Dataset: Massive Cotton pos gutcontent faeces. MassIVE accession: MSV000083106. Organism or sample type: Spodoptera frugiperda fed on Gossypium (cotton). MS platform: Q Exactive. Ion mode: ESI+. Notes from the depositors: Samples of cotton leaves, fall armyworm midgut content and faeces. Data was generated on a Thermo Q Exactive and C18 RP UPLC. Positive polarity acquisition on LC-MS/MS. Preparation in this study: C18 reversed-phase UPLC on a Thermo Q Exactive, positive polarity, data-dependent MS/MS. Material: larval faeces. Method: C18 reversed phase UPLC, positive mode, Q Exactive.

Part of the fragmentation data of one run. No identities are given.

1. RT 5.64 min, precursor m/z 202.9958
84.9603;100, 102.9708;8, 108.9045;5, 113.9640;11, 116.0027;6, 117.9800;11, 119.0557;5, 132.1019;8, 133.9748;96, 141.9588;6, 143.9969;61, 161.9695;18, 162.0075;67, 179.9800;29, 180.0178;7, 182.1402;6, 184.9696;25

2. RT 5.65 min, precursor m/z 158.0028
56.9655;3, 63.0027;2, 70.9425;5, 78.9977;11, 88.9528;3, 95.9739;3, 97.0081;16, 106.9924;70, 107.0152;2, 111.9687;40, 117.0228;3, 125.0028;100, 125.9848;3, 129.9791;10, 135.0329;4, 139.9632;6, 158.0031;5

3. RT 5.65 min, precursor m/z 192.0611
78.9974;8, 80.9932;14, 82.0145;7, 99.0038;100, 108.9878;8, 110.0091;22, 122.0196;10, 123.9647;16, 126.9983;41, 128.0195;96, 132.0039;23, 132.9036;7, 146.0299;12, 148.9768;10, 150.0143;82, 165.9823;7, 169.0350;18, 179.1991;6

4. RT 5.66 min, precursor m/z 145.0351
62.9297;4, 75.0267;5, 84.9603;11, 93.0373;4, 104.0092;8, 121.9664;35, 122.0196;100, 127.1234;9

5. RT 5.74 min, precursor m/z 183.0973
56.9429;4, 72.9378;12, 90.9482;3, 97.9693;24, 99.0037;4, 113.9640;100, 131.9745;13, 141.9587;41, 159.9693;21

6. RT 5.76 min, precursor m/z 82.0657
51.9432;4, 53.0029;34, 53.9981;8, 62.0245;29, 71.0298;100, 80.0349;4, 82.0657;6

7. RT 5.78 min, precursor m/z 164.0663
82.0144;6, 100.0248;14, 104.0091;7, 118.0352;5, 122.0195;100, 133.0840;4, 146.0300;4

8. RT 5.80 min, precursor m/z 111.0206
56.9655;7, 60.0451;4, 78.9996;14, 79.0185;9, 88.0048;100, 97.0100;14

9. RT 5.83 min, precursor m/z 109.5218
77.9994;78, 86.0070;3, 87.0046;100, 96.0098;3

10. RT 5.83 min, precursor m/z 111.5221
56.9654;10, 60.0450;3, 78.9995;14, 79.0184;7, 79.9972;11, 88.0048;100, 89.0025;72, 97.0100;17, 98.0078;13

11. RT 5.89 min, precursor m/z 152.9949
70.9424;28, 70.9803;9, 84.0119;22, 88.9908;8, 89.0025;6, 97.0081;8, 102.0223;31, 106.9926;5, 107.0012;9, 111.9687;56, 112.0066;24, 120.0328;7, 125.0026;9, 126.9555;7, 129.9790;20, 130.0171;100, 135.0804;7, 148.0274;14

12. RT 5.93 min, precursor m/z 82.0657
50.9255;2, 53.0030;32, 53.9982;4, 62.0245;38, 67.9899;3, 71.0298;100, 80.0349;6, 82.0659;3

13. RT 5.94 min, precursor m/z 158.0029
78.9976;14, 97.0081;17, 106.9924;72, 111.9686;4, 115.9642;3, 116.9675;2, 125.0028;100, 129.9788;3, 158.0030;5

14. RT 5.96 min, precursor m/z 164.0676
82.0144;20, 100.0248;57, 104.0091;6, 118.0352;16, 119.9756;2, 122.0195;100, 123.0404;5, 133.0844;7, 141.0511;6, 146.0298;3, 164.0703;3

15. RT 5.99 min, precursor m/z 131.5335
61.0275;5, 65.0837;5, 79.0185;13, 80.9931;9, 88.0048;100, 97.0103;8, 99.0037;33, 104.0091;11, 114.1494;7, 115.9643;13, 122.0196;75

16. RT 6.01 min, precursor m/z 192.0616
82.0143;6, 86.9932;5, 99.0037;21, 100.0247;7, 110.0090;34, 113.9639;3, 122.0190;4, 123.9646;8, 126.9984;6, 128.0195;100, 132.0036;6, 146.0298;9, 150.0143;15, 151.0242;4, 151.0354;5, 160.0502;3, 169.0346;9, 172.0439;3

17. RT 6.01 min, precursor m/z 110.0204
72.9378;2, 77.9994;95, 87.0046;100

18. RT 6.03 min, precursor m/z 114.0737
62.0244;3, 69.0704;3, 71.0297;5, 72.9378;38, 73.0475;89, 79.0549;2, 90.9483;12, 91.0012;9, 91.0579;100, 96.0812;2

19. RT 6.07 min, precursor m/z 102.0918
56.9655;100, 60.0452;7, 61.0080;9, 70.0133;59, 79.0185;48, 81.8870;3

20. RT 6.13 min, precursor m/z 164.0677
82.0144;42, 100.0248;100, 104.0090;2, 116.9520;2, 118.0353;27, 122.0196;19, 123.0405;7, 131.0687;4, 133.0844;3, 140.0297;3, 140.9723;2, 141.0508;10, 164.0711;3

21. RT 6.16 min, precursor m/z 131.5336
59.0241;4, 73.0475;5, 75.0267;7, 75.1085;5, 78.9997;6, 79.0185;11, 88.0049;100, 97.0105;7, 99.0038;24, 104.0092;6, 115.9644;11, 122.0195;69, 123.0761;4

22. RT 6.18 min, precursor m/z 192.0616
58.8936;2, 68.9829;4, 80.9933;2, 81.0603;2, 82.0145;8, 96.9955;3, 100.0246;8, 110.0091;27, 123.9647;9, 128.0196;100, 146.0299;9, 148.9778;4, 150.0140;5, 151.0243;3, 151.0351;5, 168.9402;7, 169.0349;11

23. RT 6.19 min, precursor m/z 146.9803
64.9279;8, 78.9096;6, 105.9540;11, 122.0194;6, 123.9647;84, 124.0153;100

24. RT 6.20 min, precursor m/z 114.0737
62.0244;3, 71.0297;8, 72.9378;19, 73.0475;71, 90.9483;8, 91.0011;6, 91.0579;100, 93.0372;2

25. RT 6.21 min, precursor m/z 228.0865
55.9351;9, 105.9352;14, 114.9718;5, 118.9428;5, 128.9510;33, 135.9456;10, 141.9586;5, 145.9297;12, 146.9614;11, 154.0500;7, 155.0579;7, 163.9403;100, 163.9650;6, 181.9510;40, 186.9564;40, 196.0606;7, 204.9668;7, 228.0866;8

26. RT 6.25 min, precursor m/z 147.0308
53.0107;6, 55.9389;7, 105.9540;11, 107.0144;6, 113.0991;6, 123.9646;66, 124.0152;100, 142.0258;9

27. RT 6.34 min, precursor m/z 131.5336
56.9655;4, 60.0295;3, 78.9997;11, 79.0185;7, 88.0048;100, 91.0579;6, 93.0371;4, 97.0103;18, 99.0039;27, 107.9508;4, 115.9644;13, 122.0196;61

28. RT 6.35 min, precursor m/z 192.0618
82.0144;7, 86.9933;3, 100.0249;7, 110.0090;29, 123.9646;9, 128.0195;100, 136.9639;3, 146.0299;13, 151.0241;3, 151.0353;6, 160.0508;11, 168.9403;8, 169.0346;11

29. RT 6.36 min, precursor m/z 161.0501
78.9312;4, 79.8736;2, 102.0134;4, 119.9573;13, 120.0240;17, 120.0811;3, 128.9511;5, 133.0650;3, 138.0342;100, 146.9618;3, 161.0503;31

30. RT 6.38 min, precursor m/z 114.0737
62.0245;2, 71.0298;5, 72.9378;17, 73.0475;93, 75.0268;2, 90.9483;6, 91.0013;5, 91.0579;100

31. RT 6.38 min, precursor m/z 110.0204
72.9379;3, 77.9994;90, 87.0046;100

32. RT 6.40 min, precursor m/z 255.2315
55.9351;7, 67.0549;3, 81.0705;3, 95.0860;6, 128.9512;4, 169.9328;9, 183.9121;17, 195.9121;6, 201.9229;5, 203.9386;4, 208.9438;4, 213.9227;100, 218.0097;4, 226.9544;7, 231.9333;25, 236.9270;3, 236.9385;16, 255.2315;10

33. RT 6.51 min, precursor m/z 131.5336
50.9403;4, 62.9239;4, 69.0704;4, 71.9300;5, 73.0475;7, 75.0267;5, 78.9998;10, 79.0185;13, 80.9933;6, 88.0049;100, 88.0237;18, 91.0581;4, 97.0101;14, 99.0038;22, 104.0093;5, 115.9646;10, 122.0196;55, 125.1619;4

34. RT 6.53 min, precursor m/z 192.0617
68.9829;4, 82.0144;8, 86.9933;4, 100.0247;7, 109.9037;3, 110.0090;31, 122.1575;2, 123.9646;8, 128.0195;100, 146.0299;10, 148.9777;2, 151.0243;7, 151.0356;5, 160.0504;3, 166.9876;4, 168.9401;5, 168.9770;2, 169.0348;12

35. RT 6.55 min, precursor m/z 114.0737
71.0297;6, 72.9378;11, 73.0475;87, 79.0549;3, 90.9484;3, 91.0012;3, 91.0580;100, 114.0738;4

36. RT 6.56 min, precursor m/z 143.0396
50.9040;5, 78.9977;8, 102.0134;14, 118.9680;6, 119.9133;6, 120.0238;100

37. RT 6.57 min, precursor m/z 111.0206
56.9655;6, 60.0451;4, 78.9996;17, 79.0186;6, 88.0048;100, 97.0100;15

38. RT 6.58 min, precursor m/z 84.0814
56.0502;53, 84.0814;100

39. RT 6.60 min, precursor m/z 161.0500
61.0690;3, 89.0546;3, 91.9959;3, 105.0701;4, 119.0856;3, 119.9574;14, 120.0238;16, 127.9684;3, 128.9508;4, 133.0639;4, 138.0342;100, 161.0504;30

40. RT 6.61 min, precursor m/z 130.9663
71.9299;12, 75.0267;6, 78.9996;14, 79.0185;12, 88.0048;100, 89.9402;23, 93.0372;9, 97.0103;13, 100.0250;5, 107.9510;15, 115.9645;8, 125.9616;7, 130.9667;15

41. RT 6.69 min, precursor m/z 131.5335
65.0498;3, 73.0474;6, 75.0266;6, 78.9994;13, 79.0184;14, 80.9931;4, 88.0048;100, 91.0578;6, 93.0369;4, 97.0100;10, 99.0038;20, 104.0090;4, 115.9642;11, 122.0194;51

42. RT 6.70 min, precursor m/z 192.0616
51.9335;2, 68.9828;3, 82.0144;6, 86.9933;3, 96.9956;4, 100.0248;8, 105.0037;3, 110.0090;31, 113.9640;3, 123.9645;5, 128.0195;100, 146.0300;13, 146.9805;2, 151.0242;4, 151.0356;6, 166.9879;3, 168.9401;3, 169.0348;12

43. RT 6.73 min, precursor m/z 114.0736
62.0246;2, 71.0299;5, 72.9378;11, 73.0474;92, 75.0265;2, 90.9483;3, 91.0011;6, 91.0579;100, 96.0813;3, 114.0737;4

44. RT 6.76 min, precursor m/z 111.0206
56.9655;5, 60.0451;3, 77.9994;2, 78.9996;15, 79.0184;6, 88.0048;100, 97.0101;14

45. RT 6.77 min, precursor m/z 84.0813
56.0501;91, 77.9466;22, 84.0813;100

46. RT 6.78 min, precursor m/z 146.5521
58.0119;6, 64.9280;8, 69.0510;6, 75.9731;6, 105.9542;11, 122.0196;11, 123.9646;83, 124.0152;100, 124.0535;7

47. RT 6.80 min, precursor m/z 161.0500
51.0686;3, 55.9349;4, 78.9309;7, 105.0704;5, 114.9718;4, 119.9572;21, 120.0239;16, 133.0645;4, 137.8287;3, 138.0343;100, 161.0503;34

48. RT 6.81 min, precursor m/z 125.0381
84.9573;40, 91.0349;41, 97.0765;49, 102.0222;100, 107.1352;46

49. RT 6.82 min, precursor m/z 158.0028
78.9977;9, 97.0082;16, 106.9924;70, 115.9641;3, 116.9677;4, 116.9765;2, 125.0028;100, 148.0187;2, 158.0031;3

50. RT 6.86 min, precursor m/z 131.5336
70.0131;3, 78.9995;11, 79.0184;13, 88.0048;100, 88.0236;13, 91.0577;7, 97.0098;12, 99.0036;13, 100.0147;3, 100.0778;3, 104.0086;4, 115.9642;12, 122.0195;45

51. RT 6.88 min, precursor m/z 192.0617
68.9828;4, 82.0145;5, 86.9933;4, 100.0249;6, 109.9034;2, 110.0091;34, 113.9639;3, 119.0258;3, 123.9647;6, 128.0195;100, 146.0298;12, 148.9771;4, 151.0245;3, 151.0355;6, 166.9876;4, 168.9404;6, 169.0346;9, 169.0524;2

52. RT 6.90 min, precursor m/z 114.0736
71.0299;6, 72.9378;8, 73.0475;100, 91.0011;3, 91.0579;85, 114.0738;4

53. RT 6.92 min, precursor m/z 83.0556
54.4916;34, 56.0501;100, 57.5436;37, 59.7090;35, 71.7229;35, 79.7406;39

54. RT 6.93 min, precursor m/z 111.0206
56.9655;5, 60.0451;4, 77.9994;2, 78.9995;17, 79.0185;8, 88.0048;100, 97.0100;12

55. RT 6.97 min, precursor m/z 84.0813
56.0502;52, 84.0813;100

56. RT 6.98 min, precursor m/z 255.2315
55.9351;7, 75.0514;3, 81.0706;3, 95.0860;4, 109.1017;6, 149.1325;3, 169.9329;9, 183.9121;18, 195.9118;6, 201.9223;7, 203.9382;6, 208.9443;3, 213.9226;100, 215.8579;12, 226.9544;9, 231.9328;22, 236.9389;14, 255.2316;12

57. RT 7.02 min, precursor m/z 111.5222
56.9654;7, 60.0451;4, 70.0133;2, 78.9996;19, 79.0185;7, 79.9972;10, 88.0049;100, 89.0025;61, 97.0100;13, 98.0078;6

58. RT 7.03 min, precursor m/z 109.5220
72.9379;2, 77.0017;2, 77.9994;82, 86.0070;4, 87.0046;100

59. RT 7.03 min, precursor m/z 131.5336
56.9977;3, 61.9329;3, 73.0474;3, 78.9995;14, 79.0184;12, 88.0048;100, 89.9404;4, 91.0577;10, 96.0385;3, 97.0098;13, 97.0152;5, 99.0036;17, 102.0687;3, 115.9642;7, 122.0195;43

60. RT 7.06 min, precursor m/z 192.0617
68.9827;5, 82.0143;5, 86.9933;5, 100.0247;5, 104.0530;3, 109.9037;2, 110.0090;27, 113.9640;2, 118.9843;2, 123.9646;9, 128.0195;100, 144.0652;3, 146.0300;13, 148.9768;3, 151.0242;4, 151.0352;8, 168.9399;7, 169.0347;8

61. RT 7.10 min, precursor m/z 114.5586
58.0600;3, 58.9616;2, 62.0244;7, 69.0705;7, 71.0298;26, 73.0054;2, 73.0474;87, 74.0470;9, 74.0507;7, 91.0011;3, 91.0579;100, 92.0574;11, 92.0611;9, 101.0583;3

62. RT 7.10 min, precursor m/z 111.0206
56.9655;6, 60.0451;4, 77.9993;2, 78.9995;19, 79.0185;7, 88.0048;100, 97.0101;11

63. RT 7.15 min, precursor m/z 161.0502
78.0876;3, 78.9312;5, 78.9337;3, 105.0705;4, 119.9573;22, 120.0240;13, 128.9513;7, 137.9679;5, 138.0343;100, 161.0504;31

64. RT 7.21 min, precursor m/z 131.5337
68.0062;3, 73.0473;6, 75.0266;3, 78.9996;11, 79.0184;10, 80.9932;4, 88.0048;100, 91.0578;8, 97.0101;15, 99.0036;9, 100.0144;4, 111.0207;4, 115.9642;9, 116.9720;5, 119.0466;3, 122.0195;36

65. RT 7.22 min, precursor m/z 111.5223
56.9655;5, 60.0451;3, 78.9996;19, 79.0185;8, 79.9973;15, 80.0350;2, 88.0048;100, 89.0025;67, 97.0101;11, 98.0077;11

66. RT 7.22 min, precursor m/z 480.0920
54.0107;4, 131.9613;4, 169.9660;14, 173.9609;18, 187.0962;5, 188.7964;4, 197.9606;7, 206.1254;4, 215.9713;16, 217.9865;5, 227.9714;7, 257.9821;4, 268.8344;5, 275.9926;100, 318.0385;13, 360.0475;5

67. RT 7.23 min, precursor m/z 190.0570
68.9829;3, 79.0298;2, 82.0144;7, 84.9387;2, 86.9931;3, 91.8879;2, 96.9960;2, 100.0247;7, 110.0090;33, 123.9646;7, 128.0195;100, 146.0299;12, 148.9773;5, 151.0243;4, 151.0355;7, 166.9872;3, 168.9399;7, 169.0347;7

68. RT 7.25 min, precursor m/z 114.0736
62.0245;3, 71.0298;4, 72.9378;6, 73.0475;100, 75.0267;2, 91.0013;5, 91.0579;82, 114.0736;4

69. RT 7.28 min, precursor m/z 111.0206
56.9655;5, 60.0451;4, 78.9996;17, 79.0185;6, 88.0048;100, 97.0100;11

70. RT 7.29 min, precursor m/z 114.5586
61.0112;3, 62.0245;7, 69.0707;5, 71.0297;18, 73.0475;99, 74.0471;12, 74.0508;10, 81.9965;2, 91.0011;3, 91.0579;100, 92.0575;11, 92.0613;9

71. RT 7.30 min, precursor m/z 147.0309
55.9490;5, 56.0026;5, 64.9280;10, 91.0547;5, 105.9544;9, 110.9975;5, 119.0495;29, 122.0197;8, 123.9647;90, 124.0151;100, 136.9387;6, 147.0310;9

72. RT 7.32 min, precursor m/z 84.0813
56.0502;100, 84.0814;100

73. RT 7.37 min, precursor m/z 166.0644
73.0654;9, 83.9304;7, 84.0119;31, 102.0223;72, 104.8919;5, 120.0327;16, 124.9566;9, 138.0346;5, 142.9670;100, 143.0482;6, 148.0187;30, 160.0554;6

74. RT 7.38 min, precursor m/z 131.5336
73.0473;4, 75.0265;2, 78.9995;10, 79.0185;12, 80.9932;2, 88.0048;100, 89.9402;2, 91.0577;5, 97.0101;13, 97.0286;2, 99.0036;10, 104.0093;2, 115.9642;8, 116.9721;3, 122.0195;27
